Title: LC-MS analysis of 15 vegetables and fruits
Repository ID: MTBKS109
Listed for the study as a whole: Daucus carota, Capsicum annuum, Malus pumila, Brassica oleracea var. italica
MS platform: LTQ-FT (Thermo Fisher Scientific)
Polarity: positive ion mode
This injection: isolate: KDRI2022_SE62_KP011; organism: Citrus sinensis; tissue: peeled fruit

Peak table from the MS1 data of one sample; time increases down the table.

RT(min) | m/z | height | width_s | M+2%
44.63 | 675.750 | 1.6e5 | 29 | -
44.63 | 565.192 | 1.3e5 | 15 | -
44.69 | 1162.372 | 1.4e5 | 15 | -
44.79 | 773.250 | 1.6e5 | 17 | -
44.79 | 252.087 | 1.4e5 | 30 | -
44.84 | 593.150 | 2.2e5 | 23 | -
44.84 | 531.244 | 1.6e5 | 20 | -
44.90 | 625.176 | 3.3e6 | 17 | 8
44.90 | 463.123 | 2.5e5 | 38 | -
44.99 | 655.186 | 4.7e5 | 22 | -
45.07 | 730.403 | 4.5e5 | 13 | -
45.07 | 579.170 | 4.3e5 | 18 | -
45.07 | 340.196 | 3.5e5 | 18 | -
45.07 | 368.227 | 2.1e5 | 18 | -
45.15 | 265.143 | 1.3e6 | 21 | -
45.15 | 444.222 | 1.0e6 | 21 | 5
45.15 | 427.196 | 3.5e5 | 21 | -
45.15 | 449.178 | 3.3e5 | 21 | -
45.15 | 247.133 | 2.9e5 | 21 | -
45.15 | 465.152 | 1.7e5 | 21 | -
45.20 | 611.197 | 4.8e5 | 21 | -
45.20 | 467.176 | 4.3e5 | 26 | -
45.20 | 472.254 | 3.4e5 | 21 | -
45.20 | 415.232 | 2.1e5 | 31 | -
45.20 | 484.202 | 1.3e5 | 26 | -
45.27 | 558.314 | 1.9e5 | 21 | -
45.27 | 379.186 | 1.8e5 | 21 | -
45.27 | 412.181 | 1.4e5 | 21 | -
45.42 | 592.221 | 4.1e5 | 19 | -
45.42 | 523.144 | 3.0e5 | 19 | -
45.42 | 949.299 | 2.5e5 | 19 | -
45.42 | 371.206 | 2.1e5 | 19 | -
45.50 | 473.217 | 2.7e6 | 24 | 6
45.50 | 670.307 | 4.2e5 | 24 | 10
45.50 | 491.227 | 3.6e5 | 24 | -
45.50 | 514.243 | 2.8e5 | 19 | -
45.50 | 635.270 | 2.3e5 | 24 | -
45.50 | 945.427 | 2.3e5 | 19 | -
45.50 | 597.182 | 1.5e5 | 19 | -
45.50 | 743.238 | 1.4e5 | 24 | -
45.58 | 501.233 | 2.1e6 | 22 | 5
45.58 | 563.140 | 1.5e6 | 27 | 7
45.58 | 609.182 | 4.5e5 | 19 | -
45.58 | 655.186 | 1.8e5 | 29 | -
45.92 | 611.017 | 2.0e5 | 25 | -
45.92 | 611.376 | 1.7e5 | 28 | -
45.92 | 490.206 | 1.4e5 | 17 | -
45.97 | 611.196 | 7.8e7 | 25 | 8
45.97 | 757.256 | 9.2e6 | 22 | 11
45.97 | 465.140 | 2.6e6 | 22 | 6
45.97 | 449.145 | 2.0e6 | 22 | 6
45.97 | 1221.393 | 1.8e6 | 22 | 24
45.97 | 303.086 | 1.3e6 | 22 | -
45.97 | 656.256 | 1.2e6 | 17 | 9
45.97 | 628.225 | 5.8e5 | 31 | -
45.97 | 595.203 | 5.6e5 | 22 | -
45.97 | 1367.456 | 4.6e5 | 17 | -
45.97 | 559.276 | 4.6e5 | 17 | -
45.97 | 919.308 | 4.4e5 | 22 | -
45.97 | 739.245 | 4.3e5 | 22 | -
45.97 | 677.021 | 3.4e5 | 25 | -
45.97 | 1049.376 | 3.1e5 | 17 | -
45.97 | 673.222 | 3.0e5 | 31 | -
45.97 | 431.134 | 2.7e5 | 22 | -
45.97 | 614.738 | 2.6e5 | 25 | -
45.97 | 750.204 | 2.3e5 | 17 | -
45.97 | 741.261 | 2.2e5 | 17 | -
45.97 | 1065.369 | 2.1e5 | 30 | -
45.97 | 748.642 | 2.0e5 | 25 | -
45.97 | 773.252 | 1.9e5 | 22 | -
45.97 | 672.250 | 1.8e5 | 22 | -
45.97 | 843.097 | 1.8e5 | 25 | -
45.97 | 654.242 | 1.7e5 | 22 | -
45.97 | 671.965 | 1.6e5 | 20 | -
45.97 | 962.241 | 1.6e5 | 25 | -
45.97 | 612.316 | 1.4e5 | 28 | -
45.97 | 611.410 | 1.3e5 | 23 | -
46.03 | 903.314 | 1.6e6 | 22 | 14
46.03 | 609.183 | 1.3e6 | 15 | -
46.03 | 747.088 | 2.2e5 | 28 | -
46.03 | 593.188 | 2.0e5 | 22 | -
46.03 | 649.153 | 1.6e5 | 31 | -
46.03 | 964.824 | 1.6e5 | 28 | -
46.08 | 1238.419 | 2.9e5 | 29 | -
46.08 | 633.178 | 1.8e5 | 34 | -
46.21 | 667.187 | 2.2e5 | 14 | -
46.27 | 617.244 | 9.7e5 | 17 | 8
46.47 | 352.175 | 1.4e5 | 23 | -
46.71 | 587.286 | 4.5e6 | 19 | 8
46.81 | 665.374 | 7.1e5 | 13 | -
46.81 | 371.206 | 3.8e5 | 13 | -
46.81 | 388.233 | 1.3e5 | 13 | -
47.05 | 617.244 | 2.6e5 | 21 | -
47.05 | 501.232 | 1.7e5 | 19 | 11
47.05 | 574.210 | 1.6e5 | 19 | -
47.19 | 665.373 | 1.2e6 | 19 | 9
47.19 | 333.190 | 9.5e5 | 19 | 2
47.19 | 350.217 | 5.5e5 | 19 | -
47.19 | 355.172 | 2.1e5 | 19 | -
47.19 | 687.355 | 1.4e5 | 15 | -
47.25 | 561.218 | 3.2e5 | 21 | 7
47.59 | 563.139 | 1.3e5 | 31 | -
47.65 | 533.238 | 6.7e6 | 20 | 7
47.65 | 515.227 | 2.7e6 | 20 | 6
47.65 | 730.328 | 1.7e6 | 20 | 9
47.65 | 551.248 | 9.4e5 | 20 | 6
47.65 | 1047.458 | 6.6e5 | 16 | 20
47.65 | 455.206 | 5.1e5 | 20 | 5
47.65 | 1065.470 | 4.5e5 | 16 | -
47.65 | 713.301 | 4.4e5 | 20 | -
47.65 | 473.217 | 4.1e5 | 20 | -
47.65 | 574.265 | 3.9e5 | 20 | -
47.65 | 505.243 | 2.9e5 | 20 | -
47.65 | 1029.450 | 2.7e5 | 16 | -
47.65 | 556.254 | 2.6e5 | 20 | -
47.65 | 695.290 | 2.4e5 | 20 | -
47.65 | 419.206 | 2.3e5 | 20 | -
47.65 | 489.248 | 2.1e5 | 20 | -
47.65 | 471.237 | 1.7e5 | 20 | -
47.65 | 359.185 | 1.4e5 | 20 | -
47.65 | 491.227 | 1.4e5 | 20 | -
47.65 | 487.232 | 1.3e5 | 20 | -
47.71 | 653.172 | 1.6e5 | 20 | -
47.71 | 683.181 | 1.3e5 | 16 | -
48.19 | 409.170 | 1.2e6 | 21 | 3
48.19 | 426.197 | 9.9e5 | 26 | 3
48.19 | 431.152 | 5.8e5 | 21 | -
48.19 | 447.126 | 2.4e5 | 21 | 10
48.19 | 391.159 | 2.0e5 | 21 | -
48.19 | 623.160 | 1.9e5 | 21 | -
48.19 | 454.228 | 1.6e5 | 26 | -
48.23 | 645.275 | 1.5e6 | 21 | 8
48.23 | 653.171 | 1.3e5 | 17 | -
48.27 | 501.232 | 2.5e5 | 24 | -
48.47 | 515.227 | 7.5e6 | 22 | 7
48.47 | 556.254 | 1.1e6 | 19 | 11
48.47 | 533.238 | 1.1e6 | 22 | 6
48.47 | 712.317 | 9.4e5 | 22 | 10
48.47 | 1029.448 | 5.7e5 | 19 | 17
48.47 | 455.206 | 5.2e5 | 22 | -
48.47 | 471.237 | 4.5e5 | 22 | -
48.47 | 1389.580 | 4.3e5 | 19 | 34
48.47 | 473.217 | 3.8e5 | 22 | -
48.47 | 677.280 | 3.5e5 | 22 | -
48.47 | 695.290 | 2.3e5 | 22 | -
48.47 | 419.207 | 1.6e5 | 19 | -
48.47 | 576.206 | 1.4e5 | 19 | -
48.53 | 513.196 | 8.9e5 | 22 | -
48.53 | 530.224 | 1.5e5 | 22 | -
48.71 | 563.139 | 2.6e5 | 26 | -
48.71 | 537.159 | 1.4e5 | 16 | -
48.78 | 397.222 | 1.3e5 | 15 | -
48.90 | 457.206 | 1.4e6 | 22 | 5
49.03 | 625.212 | 7.8e5 | 19 | 7
49.03 | 607.165 | 2.3e5 | 25 | 10
49.13 | 431.152 | 4.9e5 | 22 | -
49.13 | 391.159 | 3.0e5 | 22 | -
49.13 | 409.170 | 2.9e5 | 22 | -
49.13 | 817.333 | 2.2e5 | 13 | -
49.13 | 839.314 | 1.8e5 | 17 | -
49.16 | 426.196 | 1.2e6 | 22 | 4
49.16 | 447.126 | 2.6e5 | 22 | 8
49.16 | 454.228 | 1.4e5 | 22 | -
49.25 | 681.202 | 2.7e5 | 16 | -
49.25 | 515.252 | 1.3e5 | 19 | -
49.33 | 898.423 | 1.9e6 | 21 | 18
49.33 | 449.715 | 4.1e5 | 21 | -
49.40 | 481.191 | 4.7e5 | 24 | 5
49.40 | 498.219 | 2.1e5 | 24 | -
49.40 | 920.403 | 1.7e5 | 17 | -
49.47 | 484.238 | 1.4e5 | 20 | -
49.54 | 712.259 | 1.3e5 | 18 | -
49.70 | 577.154 | 1.0e6 | 26 | 9
49.74 | 471.281 | 2.4e5 | 17 | 5
49.83 | 399.237 | 2.2e5 | 16 | -
49.91 | 457.207 | 2.3e6 | 21 | -
49.91 | 474.234 | 2.8e5 | 17 | -
49.91 | 515.250 | 1.5e5 | 18 | -
49.97 | 419.191 | 5.2e5 | 16 | -
49.97 | 455.206 | 4.8e5 | 18 | -
49.97 | 436.217 | 4.1e5 | 16 | -
49.97 | 383.170 | 1.4e5 | 16 | -
50.03 | 477.233 | 5.9e5 | 16 | 4
50.03 | 563.139 | 3.8e5 | 34 | 7
50.03 | 401.180 | 3.7e5 | 16 | -
50.08 | 494.259 | 2.0e5 | 16 | -
50.47 | 975.441 | 2.2e5 | 15 | -
50.50 | 307.102 | 6.6e5 | 15 | 2
50.50 | 459.222 | 3.4e5 | 34 | 6
50.50 | 953.459 | 2.1e5 | 15 | -
50.50 | 970.486 | 1.6e5 | 15 | -
50.55 | 895.415 | 1.9e5 | 15 | -
50.55 | 912.445 | 1.7e5 | 15 | 9
50.55 | 441.212 | 1.6e5 | 21 | -
50.55 | 917.398 | 1.5e5 | 15 | -
50.59 | 419.191 | 5.7e5 | 17 | 3
50.59 | 436.217 | 4.1e5 | 19 | -
50.59 | 579.170 | 3.5e5 | 17 | 10
50.59 | 401.180 | 3.2e5 | 19 | -
50.59 | 383.170 | 1.6e5 | 13 | -
50.59 | 441.173 | 1.5e5 | 21 | -
50.64 | 515.175 | 2.4e5 | 12 | 7
50.64 | 551.175 | 2.1e5 | 20 | -
50.69 | 499.215 | 2.1e5 | 47 | -
50.90 | 609.181 | 9.6e5 | 21 | -
50.90 | 477.232 | 7.5e5 | 34 | 4
50.90 | 494.259 | 6.6e5 | 41 | 6
50.90 | 975.440 | 3.9e5 | 17 | 14
50.90 | 970.486 | 2.5e5 | 14 | -
50.90 | 953.460 | 2.3e5 | 14 | -
51.26 | 565.191 | 7.5e5 | 20 | 6
51.33 | 523.178 | 4.1e5 | 20 | -
51.33 | 518.223 | 2.4e5 | 20 | -
51.33 | 539.152 | 1.6e5 | 20 | -
51.39 | 553.212 | 7.2e5 | 19 | 6
51.39 | 570.239 | 4.5e5 | 19 | -
51.39 | 575.194 | 3.9e5 | 23 | -
51.39 | 457.206 | 3.3e5 | 18 | -
51.39 | 393.102 | 2.3e5 | 23 | -
51.39 | 591.168 | 1.8e5 | 23 | -
51.74 | 595.201 | 2.9e7 | 23 | 8
51.74 | 741.261 | 1.7e6 | 14 | 9
51.74 | 449.144 | 5.4e5 | 19 | -
51.74 | 433.150 | 4.4e5 | 19 | -
51.74 | 690.149 | 3.3e5 | 23 | -
51.74 | 287.091 | 2.7e5 | 19 | -
51.74 | 1189.403 | 1.8e5 | 14 | -
51.74 | 1206.429 | 1.5e5 | 14 | -
51.74 | 677.020 | 1.4e5 | 28 | -
51.74 | 675.749 | 1.3e5 | 23 | -
51.80 | 460.182 | 3.1e5 | 20 | -
51.86 | 483.223 | 6.3e5 | 22 | -
51.86 | 601.249 | 3.1e5 | 20 | -
51.86 | 465.137 | 1.4e5 | 25 | -
52.26 | 773.227 | 5.3e5 | 18 | 11
52.33 | 714.381 | 2.5e6 | 17 | 10
52.33 | 736.363 | 4.0e5 | 17 | 10
52.41 | 553.213 | 8.7e5 | 22 | 7
52.41 | 570.239 | 4.6e5 | 22 | -
52.41 | 575.194 | 1.5e5 | 25 | -
52.57 | 638.301 | 3.0e5 | 18 | -
52.57 | 643.257 | 1.3e5 | 18 | -
52.65 | 527.212 | 2.8e6 | 23 | 6
52.65 | 580.260 | 1.6e6 | 23 | 7
52.65 | 545.223 | 1.4e6 | 18 | 6
52.65 | 563.233 | 1.3e6 | 23 | 6
52.65 | 621.275 | 7.4e5 | 23 | -
52.65 | 393.102 | 6.9e5 | 28 | -
52.65 | 1125.462 | 4.0e5 | 18 | -
52.65 | 617.152 | 3.8e5 | 23 | -
52.65 | 1142.488 | 2.8e5 | 14 | -
52.65 | 603.264 | 2.2e5 | 18 | -
52.65 | 411.113 | 1.7e5 | 23 | -
52.72 | 585.215 | 3.9e5 | 23 | -
52.80 | 485.238 | 1.3e6 | 19 | 5
53.24 | 621.276 | 1.3e5 | 21 | -
53.32 | 527.212 | 2.1e6 | 17 | 6
53.32 | 563.233 | 2.0e6 | 21 | 7
53.32 | 580.260 | 1.9e6 | 17 | 7
53.32 | 545.223 | 1.1e6 | 17 | 6
53.32 | 393.102 | 7.7e5 | 17 | -
53.32 | 585.215 | 4.8e5 | 25 | -
53.32 | 1125.460 | 4.5e5 | 17 | -
53.32 | 1142.487 | 2.9e5 | 17 | -
53.32 | 658.179 | 2.7e5 | 25 | 19
53.32 | 601.189 | 2.7e5 | 25 | 14
53.32 | 1147.443 | 2.2e5 | 17 | -
53.32 | 411.113 | 1.6e5 | 17 | -
53.51 | 543.280 | 2.8e5 | 17 | -
53.81 | 621.290 | 6.9e5 | 21 | 9
53.81 | 443.173 | 4.1e5 | 25 | 9
54.01 | 667.221 | 3.2e5 | 18 | -
54.01 | 662.264 | 2.3e5 | 18 | -
54.01 | 683.194 | 1.4e5 | 18 | -
54.07 | 645.237 | 1.6e5 | 18 | -
54.18 | 695.217 | 2.3e5 | 16 | -
54.46 | 495.206 | 8.6e5 | 22 | 5
54.46 | 512.233 | 3.3e5 | 19 | -
54.46 | 517.189 | 1.9e5 | 19 | -
54.46 | 393.102 | 1.7e5 | 22 | -
54.54 | 627.264 | 4.2e5 | 19 | 13
55.41 | 629.279 | 1.2e6 | 22 | 9
55.41 | 651.261 | 1.3e5 | 18 | -
55.56 | 787.243 | 4.0e5 | 22 | 13
55.70 | 728.397 | 1.2e7 | 22 | 11
55.70 | 766.353 | 2.3e5 | 31 | -
55.70 | 773.454 | 1.7e5 | 22 | -
55.70 | 391.662 | 1.4e5 | 22 | -
55.85 | 750.379 | 7.3e5 | 31 | 9
55.85 | 659.269 | 2.9e5 | 18 | -
55.93 | 677.280 | 1.7e5 | 22 | -
56.18 | 725.228 | 1.5e5 | 20 | -
56.54 | 459.183 | 2.8e5 | 23 | -
56.54 | 437.201 | 2.4e5 | 18 | -
56.54 | 454.227 | 1.6e5 | 23 | -
56.79 | 932.484 | 2.9e5 | 27 | 16
56.79 | 910.502 | 2.2e5 | 27 | 17
56.88 | 265.143 | 2.1e5 | 26 | -
57.28 | 459.183 | 1.5e5 | 22 | -
57.64 | 396.165 | 1.3e5 | 21 | -
58.37 | 659.269 | 1.7e5 | 46 | 8
58.95 | 393.102 | 2.3e5 | 19 | -
58.95 | 562.249 | 2.1e5 | 19 | -
58.95 | 411.113 | 1.5e5 | 19 | -
58.95 | 567.205 | 1.3e5 | 19 | -
59.80 | 581.243 | 1.4e5 | 19 | -
63.26 | 886.479 | 2.8e5 | 25 | 15
63.26 | 864.495 | 1.8e5 | 25 | 15
63.26 | 881.523 | 1.4e5 | 25 | 11
63.69 | 316.284 | 7.2e5 | 18 | -
64.51 | 316.284 | 3.2e6 | 15 | 2
65.45 | 613.301 | 1.8e5 | 19 | -
65.90 | 298.274 | 9.9e5 | 15 | -
65.90 | 280.263 | 2.1e5 | 15 | -
66.68 | 318.300 | 4.6e6 | 19 | 2
66.73 | 298.274 | 9.2e5 | 17 | -
66.73 | 280.263 | 2.0e5 | 17 | -
67.97 | 300.289 | 2.0e5 | 18 | -
68.99 | 300.289 | 3.3e5 | 19 | -
70.32 | 471.201 | 3.6e5 | 29 | 5
71.53 | 694.400 | 1.3e5 | 21 | -
71.94 | 373.128 | 5.4e5 | 24 | 3
72.32 | 387.180 | 8.5e5 | 23 | 4
72.32 | 790.379 | 7.7e5 | 23 | 13
72.32 | 404.206 | 6.5e5 | 26 | -
72.32 | 811.308 | 3.8e5 | 23 | 22
72.32 | 425.136 | 2.4e5 | 30 | 8
72.32 | 409.162 | 1.6e5 | 30 | -
72.56 | 249.206 | 1.8e5 | 40 | -
73.03 | 795.475 | 3.9e6 | 20 | 13
73.03 | 817.456 | 1.9e6 | 20 | 13
73.03 | 833.430 | 6.6e5 | 20 | -
73.08 | 675.749 | 3.9e5 | 34 | -
73.08 | 843.097 | 2.3e5 | 30 | -
73.08 | 962.242 | 2.1e5 | 38 | -
73.08 | 674.481 | 1.9e5 | 16 | -
73.08 | 959.671 | 1.8e5 | 34 | -
73.15 | 253.085 | 2.8e7 | 29 | 2
73.15 | 505.164 | 1.7e6 | 25 | -
73.15 | 673.221 | 4.6e5 | 34 | -
73.15 | 677.023 | 3.7e5 | 34 | -
73.15 | 614.740 | 3.1e5 | 34 | -
73.15 | 747.089 | 2.9e5 | 29 | -
73.15 | 612.645 | 2.9e5 | 34 | -
73.15 | 650.174 | 2.8e5 | 21 | -
73.15 | 748.641 | 2.5e5 | 33 | -
73.15 | 964.832 | 2.0e5 | 30 | -
73.15 | 610.565 | 1.3e5 | 34 | -
73.51 | 476.276 | 1.5e6 | 22 | -
73.55 | 277.179 | 1.6e5 | 26 | -
74.14 | 403.138 | 2.6e5 | 25 | -
74.71 | 476.276 | 9.0e5 | 22 | 5
74.99 | 452.277 | 3.9e5 | 23 | -
75.50 | 403.138 | 1.2e6 | 26 | 4
75.93 | 518.323 | 1.8e6 | 23 | 6
76.33 | 452.277 | 2.1e5 | 24 | -
76.40 | 343.117 | 3.2e5 | 29 | -
77.28 | 518.324 | 1.2e6 | 26 | 6
77.73 | 433.149 | 1.3e6 | 28 | 4
77.81 | 494.324 | 7.3e5 | 28 | 5
78.17 | 478.292 | 3.2e6 | 24 | 5
78.17 | 955.578 | 2.0e5 | 20 | -
78.17 | 337.273 | 1.5e5 | 24 | -
79.43 | 494.324 | 4.7e5 | 31 | 5
79.50 | 478.292 | 2.9e6 | 25 | 5
79.50 | 955.577 | 1.6e5 | 20 | -
79.69 | 373.128 | 2.3e5 | 25 | -
81.32 | 478.292 | 1.4e5 | 28 | -
81.51 | 520.339 | 3.0e6 | 28 | 5
82.32 | 482.324 | 1.5e5 | 30 | -
83.19 | 520.339 | 3.1e6 | 33 | 5
83.64 | 454.292 | 5.4e6 | 29 | 4
83.64 | 907.577 | 5.6e5 | 21 | 14
84.25 | 522.282 | 1.9e5 | 34 | -
84.44 | 480.308 | 4.3e5 | 42 | 4
85.81 | 480.308 | 2.2e6 | 29 | 4
85.87 | 959.604 | 1.3e5 | 26 | 17
87.09 | 496.340 | 1.5e5 | 38 | -
89.80 | 496.340 | 4.5e6 | 50 | 5
89.80 | 991.671 | 7.7e5 | 34 | 16
90.50 | 522.355 | 1.1e6 | 57 | 6
93.50 | 522.355 | 2.7e6 | 70 | 5
93.50 | 1043.704 | 2.5e5 | 49 | 20
97.46 | 403.232 | 3.5e5 | 21 | -
97.59 | 327.271 | 2.2e5 | 747 | -
98.19 | 489.228 | 1.3e5 | 21 | -
102.30 | 639.555 | 1.5e5 | 171 | -
102.35 | 640.566 | 1.9e5 | 145 | -
102.62 | 664.606 | 1.8e5 | 23 | -
102.70 | 666.604 | 1.0e6 | 116 | -
102.70 | 643.587 | 4.5e5 | 134 | 20
103.04 | 937.862 | 2.7e5 | 58 | 35
103.21 | 653.574 | 4.4e5 | 80 | 20
103.25 | 668.606 | 2.2e5 | 110 | 7
103.67 | 864.268 | 2.8e5 | 26 | 69
103.77 | 850.251 | 1.4e5 | 28 | 69
104.03 | 694.496 | 3.3e5 | 53 | -
104.30 | 663.454 | 1.7e5 | 55 | 12
104.30 | 680.481 | 1.6e5 | 52 | -
